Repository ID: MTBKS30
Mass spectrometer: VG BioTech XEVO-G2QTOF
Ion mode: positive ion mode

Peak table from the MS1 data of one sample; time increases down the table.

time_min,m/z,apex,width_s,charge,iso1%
1.64,202.951,3.2e2,5,-,-
1.64,143.960,2.3e2,2,-,-
1.64,147.026,1.9e2,3,-,-
1.65,123.054,1.6e2,3,-,-
1.65,174.074,1.4e2,6,-,-
1.65,178.085,2.7e2,6,-,-
1.65,199.153,2.6e2,3,-,-
1.65,190.074,1.7e2,2,-,-
1.65,204.026,1.6e2,2,-,-
1.65,201.955,2.3e2,3,-,-
1.65,158.115,2.1e2,4,-,-
1.65,263.952,1.8e2,2,-,-
1.65,184.984,1.7e2,4,-,-
1.65,232.158,1.5e2,4,-,-
1.65,135.944,1.1e2,6,-,-
1.66,160.103,1.7e2,1,-,-
1.66,127.035,1.6e2,4,-,-
1.66,335.946,1.4e2,2,-,-
1.66,201.036,1.3e2,2,-,-
1.67,186.952,2.0e2,2,-,-
1.67,232.151,1.2e2,1,-,-
1.67,85.029,1.1e2,8,-,-
1.67,202.142,2.9e2,2,-,-
1.67,143.033,1.4e2,2,-,-
1.67,332.132,3.3e2,4,-,-
1.67,165.050,1.1e2,2,-,-
1.68,332.141,2.1e2,2,-,-
1.68,278.117,1.2e2,2,-,-
1.68,223.066,1.1e2,3,-,-
1.68,153.040,4.4e2,8,-,-
1.69,294.193,2.7e2,1,-,-
1.69,242.133,1.8e2,2,-,-
1.69,116.071,1.7e2,10,-,-
1.69,292.024,1.3e2,3,-,-
1.69,174.072,1.2e2,3,-,-
1.69,174.113,1.1e2,2,-,-
1.69,190.070,3.4e2,9,-,-
1.69,98.984,1.3e2,3,-,-
1.69,308.097,2.2e2,2,-,-
1.69,189.040,1.0e2,2,-,-
1.70,172.060,1.8e2,1,-,-
1.70,293.026,1.1e2,2,-,-
1.70,291.950,2.1e2,3,-,-
1.70,158.122,1.7e2,4,-,-
1.70,166.082,1.2e2,5,-,-
1.71,132.137,1.5e2,4,-,-
1.71,139.039,1.2e2,2,-,-
1.71,142.124,3.1e2,2,-,-
1.72,202.146,3.4e2,3,-,-
1.72,113.963,1.9e2,3,-,-
1.72,174.080,1.1e2,2,-,-
1.72,151.034,1.0e2,4,-,-
1.72,204.032,2.6e2,5,-,-
1.72,137.059,1.0e2,6,-,-
1.73,215.140,1.7e2,6,-,-
1.73,109.028,1.4e2,5,-,-
1.73,174.111,2.5e2,5,-,-
1.73,182.983,1.5e2,3,-,-
1.74,148.059,3.5e2,2,-,-
1.74,141.955,2.7e2,9,-,-
1.74,111.042,1.1e2,7,-,-
1.75,130.965,3.6e2,8,-,-
1.75,145.050,3.5e2,7,-,-
1.75,239.109,2.4e2,7,-,-
1.75,85.027,2.4e2,4,-,-
1.75,330.117,2.1e2,5,-,-
1.75,230.140,2.0e2,10,-,-
1.75,181.053,1.6e2,6,-,-
1.75,140.107,1.3e2,7,-,-
1.75,321.104,1.2e2,5,-,-
1.76,141.959,3.4e2,8,-,-
1.76,242.069,3.4e2,6,-,-
1.76,163.060,3.3e2,6,-,-
1.76,158.118,2.9e2,5,-,-
1.80,227.138,2.9e2,8,-,-
1.80,101.023,2.6e2,4,-,-
1.80,123.044,2.5e2,8,-,-
1.80,301.082,2.0e2,4,-,-
1.80,485.216,2.0e2,8,-,-
1.80,93.069,1.9e2,7,-,-
1.80,153.058,1.5e2,9,-,-
1.81,321.087,3.1e2,5,-,-
1.81,259.060,2.7e2,7,-,-
1.81,133.084,2.1e2,6,-,-
1.81,418.199,1.7e2,7,-,-
1.81,188.056,1.5e2,6,-,-
1.81,87.100,1.5e2,6,-,-
1.81,230.158,1.4e2,9,-,-
1.81,120.082,1.2e2,8,-,-
1.83,484.218,3.6e2,7,-,-
1.83,174.125,2.3e2,4,-,-
1.83,174.121,2.3e2,8,-,-
1.83,416.189,2.2e2,6,-,-
1.83,321.094,1.7e2,9,-,-
1.83,156.063,1.4e2,10,-,-
1.83,153.126,1.3e2,10,-,-
1.83,295.148,1.3e2,6,-,-
1.83,142.048,1.3e2,8,-,-
1.84,170.045,4.4e2,8,-,-
1.84,135.045,1.8e2,10,-,-
1.84,379.160,1.5e2,8,-,-
1.84,169.978,1.4e2,8,-,-
1.84,97.029,1.4e2,10,-,-
1.84,214.145,1.3e2,7,-,-
1.86,130.967,4.2e2,4,-,-
1.86,415.207,4.0e2,5,1,23
1.86,130.086,2.6e2,8,-,-
1.86,226.068,2.6e2,12,-,-
1.86,179.069,2.3e2,6,-,-
1.86,158.080,2.0e2,9,-,-
1.86,478.230,1.8e2,6,-,-
1.86,136.070,1.3e2,4,-,-
1.87,146.059,5.3e2,5,-,-
1.87,133.104,4.8e2,6,-,-
1.87,278.120,2.7e2,7,-,-
1.87,174.076,2.6e2,9,-,-
1.87,310.057,2.0e2,4,-,-
1.87,306.156,1.7e2,3,-,-
1.87,318.117,1.1e2,13,-,-
1.88,188.127,3.5e2,7,-,-
1.88,269.150,3.4e2,5,-,-
1.88,306.101,2.0e2,4,-,-
1.88,186.951,1.7e2,8,-,-
1.88,172.096,1.4e2,14,-,-
1.88,97.065,1.3e2,8,-,-
1.90,259.064,2.9e2,12,-,-
1.90,322.150,1.9e2,7,-,-
1.90,154.049,1.8e2,5,-,-
1.90,227.101,1.8e2,7,-,-
1.90,143.035,1.6e2,11,-,-
1.93,171.064,4.4e2,7,-,-
1.93,115.038,2.3e2,7,-,-
1.93,230.156,2.3e2,6,-,-
1.93,249.120,2.1e2,6,-,-
1.93,306.163,1.2e2,4,-,-
1.94,171.067,5.6e2,6,-,-
1.94,230.163,3.5e2,5,-,-
1.94,152.054,3.3e2,6,-,-
1.94,305.179,2.9e2,2,-,-
1.94,306.152,2.2e2,6,-,-
1.94,330.121,1.6e2,10,-,-
1.94,187.059,1.2e2,8,-,-
1.94,114.056,1.2e2,6,-,-
1.95,186.076,4.1e2,6,-,-
1.95,348.130,3.7e2,6,-,-
1.95,258.146,3.7e2,4,-,-
1.95,182.984,1.7e2,20,-,-
1.96,166.084,4.1e2,13,-,-
1.96,322.145,3.2e2,7,-,-
1.96,474.110,3.0e2,5,-,-
1.96,188.094,2.7e2,5,-,-
1.96,220.063,2.0e2,10,-,-
1.96,129.015,1.8e2,3,-,-
1.96,399.067,1.7e2,2,-,-
1.96,205.076,1.6e2,6,-,-
1.96,308.091,1.6e2,15,-,-
1.96,171.989,1.4e2,5,-,-
1.96,110.019,1.4e2,3,-,-
1.97,265.153,5.1e2,4,-,-
1.97,283.165,2.6e2,5,-,-
1.97,184.059,2.4e2,5,-,-
1.97,218.137,1.5e2,4,-,-
1.97,120.076,1.4e2,10,-,-
1.98,415.097,5.6e2,5,-,-
1.98,258.142,2.5e2,4,-,-
1.98,123.043,1.8e2,7,-,-
1.98,140.037,1.4e2,4,-,-
1.98,114.053,1.3e2,9,-,-
1.98,334.147,1.1e2,5,-,-
1.99,137.059,4.7e2,7,-,-
1.99,130.968,4.0e2,7,-,-
1.99,216.084,3.2e2,5,-,-
1.99,422.115,3.0e2,5,-,-
1.99,183.063,2.0e2,3,-,-
1.99,253.126,1.9e2,10,-,-
1.99,240.123,1.7e2,6,-,-
1.99,232.095,1.4e2,6,-,-
1.99,147.064,1.2e2,7,-,-
1.99,192.099,1.1e2,6,-,-
1.99,242.153,1.1e2,14,-,-
2.00,363.157,4.6e2,7,-,-
2.00,138.094,3.0e2,10,-,-
2.00,308.085,2.1e2,9,-,-
2.00,242.143,2.0e2,3,-,-
2.00,125.064,1.8e2,14,-,-
2.00,193.072,1.5e2,10,-,-
2.00,113.963,1.2e2,7,-,-
2.00,112.016,1.1e2,8,-,-
2.02,204.088,5.1e2,7,-,-
2.02,144.101,4.0e2,8,-,-
2.02,151.036,3.7e2,7,-,-
2.02,173.570,3.7e2,5,-,-
2.02,204.064,3.1e2,5,-,-
2.02,306.038,1.4e2,7,-,-
2.03,146.164,4.1e2,9,-,-
2.03,258.170,3.8e2,5,-,-
2.07,163.059,5.4e2,6,-,-
2.07,371.145,3.9e2,9,-,-
2.07,85.028,3.8e2,9,-,-
2.07,209.091,3.7e2,7,-,-
2.07,474.101,3.7e2,7,-,-
2.07,319.049,2.7e2,7,-,-
2.07,97.030,2.1e2,7,-,-
2.07,211.102,2.0e2,7,-,-
2.07,282.157,1.9e2,5,-,-
2.07,182.079,1.4e2,7,-,-
2.09,158.956,3.7e2,5,-,-
2.09,339.072,2.7e2,6,-,-
2.09,129.137,2.0e2,10,-,-
2.10,506.141,2.8e2,10,-,-
2.10,465.125,2.3e2,6,-,-
2.10,292.050,2.2e2,13,-,-
2.10,168.065,1.6e2,8,-,-
2.10,278.105,1.1e2,9,-,-
2.11,397.181,4.3e2,3,1,30
2.11,153.054,3.0e2,8,-,-
2.11,200.093,2.9e2,4,-,-
2.11,415.183,2.6e2,5,-,-
2.11,85.067,1.6e2,8,-,-
2.11,148.057,1.2e2,9,-,-
2.12,183.118,3.2e2,4,-,-
2.12,209.043,3.0e2,3,-,-
2.12,190.055,2.9e2,6,-,-
2.12,209.080,2.5e2,7,-,-
2.12,190.045,2.4e2,6,-,-
2.12,309.110,2.3e2,3,-,-
2.12,192.102,2.3e2,5,-,-
2.12,125.060,2.3e2,4,-,-
2.12,259.058,2.0e2,5,-,-
2.12,180.101,2.0e2,6,-,-
2.12,130.051,1.5e2,8,-,-
2.12,111.044,1.5e2,12,-,-
2.12,140.070,1.4e2,10,-,-
2.12,141.054,1.1e2,14,-,-
2.13,313.088,2.3e2,9,-,-
2.13,183.060,2.2e2,6,-,-
2.13,603.228,1.5e2,6,-,-
2.13,301.149,1.4e2,3,-,-
2.14,181.046,4.5e2,8,-,-
2.14,361.137,4.0e2,3,-,-
2.14,141.958,3.6e2,24,-,-
2.14,371.096,3.0e2,10,-,-
2.14,331.089,2.0e2,3,-,-
2.15,353.079,4.9e2,7,-,-
2.15,798.130,3.6e2,5,-,-
2.15,225.088,3.5e2,5,-,-
2.15,353.095,3.1e2,5,-,-
2.15,426.022,3.1e2,7,-,-
2.15,371.088,2.9e2,6,-,-
2.15,152.070,2.1e2,6,-,-
2.15,350.097,1.8e2,6,-,-
2.15,390.141,1.7e2,6,-,-
2.15,145.028,1.2e2,5,-,-
2.15,977.333,1.1e2,5,-,-
2.17,265.122,2.3e2,7,-,-
2.20,113.060,1.7e2,10,-,-
2.20,95.049,1.2e2,8,-,-
2.22,164.581,5.1e2,5,-,-
2.22,178.049,3.9e2,2,-,-
2.22,224.164,3.4e2,4,-,-
2.22,125.566,2.1e2,3,-,-
2.22,89.107,1.3e2,4,-,-
2.23,401.155,3.0e2,5,-,-
2.24,138.054,5.5e2,8,-,-
2.24,171.065,3.7e2,4,-,-
2.24,427.205,3.2e2,8,-,-
2.24,374.111,2.0e2,8,-,-
2.24,322.206,1.8e2,4,-,-
2.24,186.958,1.8e2,17,-,-
2.24,111.020,1.7e2,5,-,-
2.25,147.064,4.9e2,2,-,-
2.25,327.106,2.9e2,7,-,-
2.25,129.055,2.9e2,10,-,-
2.25,458.157,2.6e2,11,-,-
2.25,341.093,2.6e2,7,-,-
2.25,309.097,2.1e2,9,-,-
2.25,157.053,2.0e2,10,-,-
2.25,135.043,2.0e2,7,-,-
2.25,283.130,1.8e2,8,-,-
2.27,305.078,5.3e2,6,-,-
2.27,291.083,2.5e2,12,-,-
2.27,149.062,2.4e2,7,-,-
2.28,121.064,4.7e2,5,-,-
2.28,110.019,2.7e2,13,-,-
2.32,415.102,4.0e2,4,-,-
2.32,137.058,3.7e2,6,-,-
2.32,181.087,2.2e2,8,-,-
2.32,271.078,1.8e2,8,-,-
2.32,157.080,1.8e2,9,-,-
2.34,237.085,2.2e2,7,-,-
2.34,281.102,1.8e2,8,-,-
2.34,168.065,1.6e2,6,-,-
2.35,277.599,4.7e2,4,-,-
2.35,130.966,3.7e2,9,-,-
2.35,182.983,2.9e2,8,-,-
2.35,128.950,2.2e2,26,-,-
2.36,427.162,4.7e2,4,-,-
2.36,210.075,3.1e2,4,-,-
2.36,182.081,2.8e2,14,-,-
2.36,557.208,2.2e2,4,-,-
2.37,603.222,4.2e2,9,-,-
2.37,619.252,3.1e2,8,1,54
2.37,130.049,2.8e2,7,-,-
2.37,175.086,2.1e2,9,-,-
2.37,619.235,1.8e2,8,-,-
2.37,607.234,1.4e2,9,-,-
2.37,293.147,1.1e2,3,-,-
2.38,158.118,5.3e2,3,-,-
2.38,323.082,2.2e2,5,-,-
2.38,335.111,1.4e2,9,-,-
2.38,384.118,1.3e2,7,-,-
2.39,139.038,4.6e2,6,-,-
2.41,115.086,4.2e2,5,-,-
2.41,503.274,2.7e2,4,-,-
2.41,126.074,2.4e2,6,-,-
2.41,283.127,1.6e2,8,-,-
2.42,322.216,5.6e2,7,-,-
2.42,232.098,2.0e2,8,-,-
2.45,126.070,2.5e2,6,-,-
2.45,171.992,1.6e2,15,-,-
2.45,281.148,1.2e2,8,-,-
2.47,155.038,2.4e2,2,-,-
2.47,177.056,2.0e2,11,-,-
2.47,155.031,1.9e2,5,-,-
2.48,193.070,5.0e2,4,-,-
2.48,181.052,2.8e2,6,-,-
2.49,157.049,5.0e2,5,-,-
2.49,181.047,4.0e2,4,-,-
2.49,135.044,3.8e2,7,-,-
2.49,175.060,3.0e2,6,-,-
2.49,369.079,1.7e2,3,-,-
2.49,291.090,1.6e2,5,-,-
2.49,372.100,1.3e2,7,-,-
2.50,185.047,2.8e2,4,-,-
2.50,211.096,2.5e2,6,-,-
2.50,225.080,1.9e2,3,-,-
2.50,151.035,1.9e2,4,-,-
2.50,111.044,1.8e2,9,-,-
2.50,139.000,1.5e2,3,-,-
2.50,442.161,1.2e2,5,-,-
2.51,253.142,4.2e2,3,-,-
2.51,353.088,3.4e2,5,-,-
2.51,309.096,3.3e2,3,-,-
2.51,709.187,2.9e2,2,-,-
2.51,147.045,2.6e2,4,-,-
2.51,250.124,1.7e2,3,-,-
2.51,117.054,1.6e2,4,-,-
2.51,501.163,1.6e2,3,-,-
2.51,151.040,1.5e2,9,-,-
2.51,354.094,1.5e2,5,-,-
2.51,372.107,1.3e2,4,-,-
2.52,125.061,1.4e2,4,-,-
2.52,458.167,1.3e2,6,-,-
2.52,440.159,1.2e2,3,-,-
2.53,169.048,2.9e2,3,-,-
2.53,421.164,2.8e2,6,-,-
2.53,169.977,2.0e2,9,-,-
2.53,606.245,1.9e2,5,-,-
2.53,127.040,1.8e2,16,-,-
2.53,184.985,1.2e2,9,-,-
2.53,723.186,2.0e2,5,-,-
2.53,111.020,1.9e2,11,-,-
2.53,515.122,1.8e2,5,-,-
2.53,325.067,1.2e2,4,-,-
2.53,157.084,1.2e2,6,-,-
2.54,235.058,3.8e2,6,-,-
2.54,145.051,1.4e2,7,-,-
2.55,209.155,5.2e2,4,-,-
2.55,249.125,3.5e2,4,-,-
2.55,122.096,2.8e2,4,-,-
2.55,335.100,2.5e2,5,-,-
2.55,476.117,1.2e2,5,-,-
2.56,105.070,4.0e2,4,-,-
2.56,343.215,2.7e2,5,-,-
2.56,141.957,2.5e2,11,-,-
2.56,319.136,2.1e2,5,-,-
2.56,113.963,1.5e2,9,-,-
2.56,193.050,1.5e2,6,-,-
2.56,423.174,1.4e2,5,-,-
2.60,179.035,5.2e2,8,-,-
2.60,135.101,4.1e2,5,-,-
2.60,348.152,2.5e2,4,-,-
2.60,155.071,2.3e2,5,-,-
2.60,489.134,2.2e2,5,-,-
2.60,725.193,1.7e2,6,-,-
2.60,182.080,1.4e2,5,-,-
2.60,303.123,1.2e2,7,-,-
2.60,335.117,3.9e2,6,-,-
2.60,189.090,2.2e2,4,-,-
2.60,170.081,2.1e2,8,-,-
2.60,166.086,1.9e2,4,-,-
2.60,121.063,1.4e2,7,-,-
2.60,325.075,1.1e2,4,-,-
2.61,499.140,4.3e2,4,-,-
2.61,443.223,3.9e2,3,-,-
2.61,130.965,3.7e2,5,-,-
2.61,168.066,3.2e2,4,-,-
2.61,852.298,3.0e2,3,-,-
2.61,225.152,2.7e2,8,-,-
2.61,710.179,2.2e2,6,-,-
